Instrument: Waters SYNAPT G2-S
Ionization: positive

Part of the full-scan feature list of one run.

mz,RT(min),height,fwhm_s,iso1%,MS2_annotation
814.5240,2.47,1.7e3,43,-,
722.5050,2.47,1.6e3,158,-,
770.5037,2.47,1.6e3,64,-,
813.6815,2.53,1.6e5,29,49,SM 42:2;O2; C47H93N2O6P [M+H]+
787.6655,2.53,1.4e5,29,46,
815.6951,2.53,8.0e4,33,42,
801.6809,2.53,2.6e4,33,50,
785.6500,2.53,2.4e4,29,54,
759.6337,2.53,1.3e4,29,54,
773.6489,2.53,8.7e3,29,54,
809.6475,2.53,2.8e3,34,62,
835.6637,2.53,2.7e3,33,47,
783.6347,2.53,2.1e3,30,-,
829.7144,2.53,1.9e3,38,-,
731.6034,2.59,7.6e3,26,43,
762.2234,2.59,1.7e3,26,-,
844.6370,2.59,1.6e3,42,-,
703.5718,2.67,4.6e4,24,44,
464.2792,2.67,5.9e3,55,30,
826.6245,2.67,3.3e3,38,52,
621.3932,2.67,2.0e3,24,-,
577.3641,2.67,1.7e3,21,-,
555.3500,2.67,1.6e3,33,-,
701.5544,2.67,1.6e3,21,-,
689.5555,2.67,1.5e3,17,-,
319.1145,2.73,5.4e3,37,-,
706.1291,2.73,2.1e3,128,-,
169.1335,2.82,3.7e3,137,-,
150.0550,2.82,2.4e3,29,-,
580.3580,2.82,2.1e3,58,-,
781.1480,2.82,2.0e3,58,-,
826.5525,2.82,1.7e3,46,-,
606.2932,2.88,6.9e3,46,37,
705.1297,2.96,3.1e3,104,-,
779.1458,2.96,2.8e3,62,-,
780.1498,2.96,2.4e3,58,-,
707.1285,2.96,2.2e3,53,40,
568.3373,3.02,5.9e4,50,34,LPC 22:6; C30H50NO7P [M+H]+
566.3195,3.02,3.1e3,41,44,
137.0459,3.02,2.5e3,38,-,
544.3372,3.08,6.3e4,50,30,LPC 20:4; C28H50NO7P [M+H]+
582.2931,3.08,7.4e3,46,34,
552.3983,3.08,2.4e3,33,-,
550.3275,3.08,1.7e3,41,-,
550.3836,3.16,2.7e3,29,-,
502.3269,3.16,2.5e3,58,47,
209.1535,3.16,2.3e3,136,-,
504.3421,3.16,2.1e3,55,30,
732.5567,3.16,2.0e3,41,-,
538.3832,3.16,1.9e3,29,-,
524.3687,3.22,1.3e5,33,27,LPC 18:0; C26H54NO7P [M+H]+
520.3377,3.22,1.3e5,46,26,LPC 18:2; C26H50NO7P [M+H]+
522.3526,3.22,8.7e4,41,26,
526.2908,3.22,1.9e4,38,31,
361.2730,3.22,1.7e4,38,25,
562.3237,3.22,1.5e4,29,30,
558.2933,3.22,1.5e4,41,30,
542.3207,3.22,1.3e4,41,31,
385.2725,3.22,1.1e4,41,34,
560.3073,3.22,1.1e4,36,32,
540.2458,3.22,4.2e3,34,-,
564.2469,3.22,3.6e3,33,25,
226.1801,3.22,3.0e3,210,-,
506.3573,3.22,2.8e3,33,-,
590.3187,3.22,2.5e3,43,36,
387.2881,3.22,2.4e3,29,-,
502.2907,3.30,2.2e4,41,28,
510.3534,3.30,5.9e3,38,31,
500.2778,3.30,2.8e3,50,34,
508.3378,3.30,2.2e3,34,-,
497.2745,3.30,1.8e3,58,-,
584.3030,3.30,1.8e3,41,-,
496.3382,3.36,5.7e5,33,23,LPC 16:0; C24H50NO7P [M+H]+
534.2935,3.36,5.1e4,29,27,
518.3199,3.36,2.4e4,33,27,
478.3275,3.36,1.2e4,33,26,
104.1071,3.36,8.0e3,33,-,
337.2728,3.36,3.6e3,38,-,
497.3050,3.36,2.5e3,17,-,
548.3644,3.36,2.1e3,38,-,
524.2718,3.36,2.0e3,29,-,
459.2470,3.36,1.6e3,29,-,
480.2763,3.44,3.7e4,112,30,
494.3223,3.44,1.5e4,38,31,
478.2913,3.44,3.2e3,50,33,
514.2816,3.44,2.6e3,55,33,
789.6221,3.44,2.0e3,21,-,
532.2778,3.44,1.8e3,38,-,
478.2610,3.44,1.5e3,88,-,
339.2887,3.50,2.3e3,50,-,
520.2760,3.50,1.9e3,41,-,
482.3589,3.50,1.9e3,29,-,
480.3069,3.56,6.6e3,38,28,
468.3067,3.56,1.9e3,41,-,
462.2995,3.56,1.6e3,29,-,
482.3225,3.65,1.0e4,34,27,
625.5160,3.65,8.8e3,45,41,
194.1539,3.65,3.2e3,180,-,
721.5081,3.65,2.4e3,38,-,
464.3128,3.65,2.2e3,33,-,
627.5324,3.71,6.9e4,58,43,
651.5321,3.71,6.4e3,58,53,
268.1037,3.79,4.1e4,25,12,
136.0620,3.79,3.6e4,25,7,C5H6N5+
836.5409,3.79,2.2e4,58,51,PS 40:6; C46H78NO10P [M+H]+
808.5092,3.79,5.7e3,54,56,
436.2809,3.79,3.3e3,37,25,
313.2730,3.79,3.0e3,42,-,
812.5408,3.85,1.5e4,61,49,
454.2917,3.85,1.1e4,37,18,
599.5011,3.85,1.0e4,51,44,
114.0664,3.85,3.9e3,24,-,
810.5240,3.85,3.0e3,54,46,
142.0862,3.85,1.9e3,21,-,
492.2468,3.85,1.6e3,37,-,
302.1957,3.93,4.8e3,21,24,
817.7073,3.93,1.9e3,66,-,
834.5236,3.93,1.8e3,50,82,
725.2261,3.93,1.7e3,95,70,
113.0346,3.93,1.5e3,24,-,
601.5149,3.99,4.6e3,63,42,
603.5315,3.99,3.5e3,49,-,
784.5072,3.99,3.0e3,29,39,
267.0588,3.99,2.5e3,21,-,
283.0316,3.99,1.8e3,20,-,
305.0145,3.99,1.7e3,24,-,
630.5476,4.05,3.5e3,54,30,
575.5009,4.13,3.5e3,66,45,
254.1174,4.13,2.0e3,24,-,
116.1071,4.13,1.6e3,32,-,
498.2865,4.19,1.7e4,108,27,
337.2521,4.19,7.8e3,49,27,
592.2084,4.19,7.5e3,53,33,
576.2348,4.19,6.4e3,44,26,
538.2783,4.19,4.4e3,95,31,
319.2414,4.19,4.2e3,37,18,
209.1324,4.19,2.9e3,78,23,
814.5501,4.19,2.8e3,54,-,
284.3306,4.19,2.4e3,222,-,
227.1428,4.19,1.7e3,53,-,
462.2657,4.27,4.5e4,49,29,
516.2971,4.27,1.7e4,92,33,
554.2520,4.27,1.2e4,112,31,
533.3233,4.27,1.1e4,36,33,
137.0461,4.47,5.7e5,29,6,
332.3306,4.47,2.9e4,301,-,
119.0354,4.47,1.4e4,29,6,
110.0350,4.47,1.3e4,32,6,
652.3346,4.47,4.2e3,20,-,
311.0396,4.47,2.9e3,32,-,
120.0192,4.47,2.1e3,20,-,
212.9572,4.47,1.6e3,25,-,
514.5324,4.47,1.6e3,285,-,
361.3651,4.53,1.8e3,271,-,
235.0137,4.53,1.7e3,25,-,
799.2451,4.61,7.5e3,121,80,
160.0758,4.61,6.0e3,20,-,
171.1492,4.61,3.9e3,25,-,
188.1756,4.61,3.3e3,61,-,
159.0275,4.61,2.9e3,32,-,
100.0757,4.61,2.0e3,20,-,
333.3339,4.67,7.9e3,292,-,
175.0016,4.67,5.6e3,32,11,
240.1017,4.75,7.3e4,22,17,C15H14NO2+
260.1852,4.75,5.4e3,37,15,
305.3026,4.75,4.1e3,259,-,
688.1977,4.75,2.0e3,170,-,
758.2186,4.95,2.3e4,82,69,
684.2003,4.95,1.8e4,249,64,
832.2377,4.95,1.5e4,130,79,
687.1990,4.95,4.3e3,155,-,
446.0509,4.95,3.3e3,17,-,
338.0500,4.95,3.0e3,17,-,
444.0554,4.95,2.5e3,17,-,
355.2627,4.95,2.3e3,20,-,
448.0507,4.95,1.9e3,17,-,
499.0545,4.95,1.9e3,17,-,
393.0478,4.95,1.6e3,17,-,
377.1439,5.00,3.4e3,25,16,
596.2980,5.14,2.0e3,106,-,
334.1321,5.22,1.6e3,28,-,
316.2115,5.28,5.7e3,28,22,
234.9626,5.28,2.1e3,25,-,
208.1695,5.36,9.2e3,259,22,
175.0015,5.36,1.5e3,37,-,
304.2993,5.42,1.6e4,288,-,
360.3616,5.42,5.5e3,289,-,
570.2792,5.42,1.9e3,25,-,
138.0549,5.48,4.1e3,20,-,
305.1065,5.48,2.2e3,25,-,
230.2478,5.48,2.0e3,256,22,
217.1046,5.56,2.9e3,74,-,
458.4706,5.56,1.7e3,245,-,
722.5062,5.56,1.6e3,49,-,
246.1697,5.70,1.6e4,28,14,
187.0968,5.70,2.0e3,28,-,
373.2712,5.70,1.5e3,28,37,
316.1033,5.76,2.6e3,20,-,
802.2443,5.76,2.4e3,77,-,
355.2624,5.84,4.5e3,33,30,
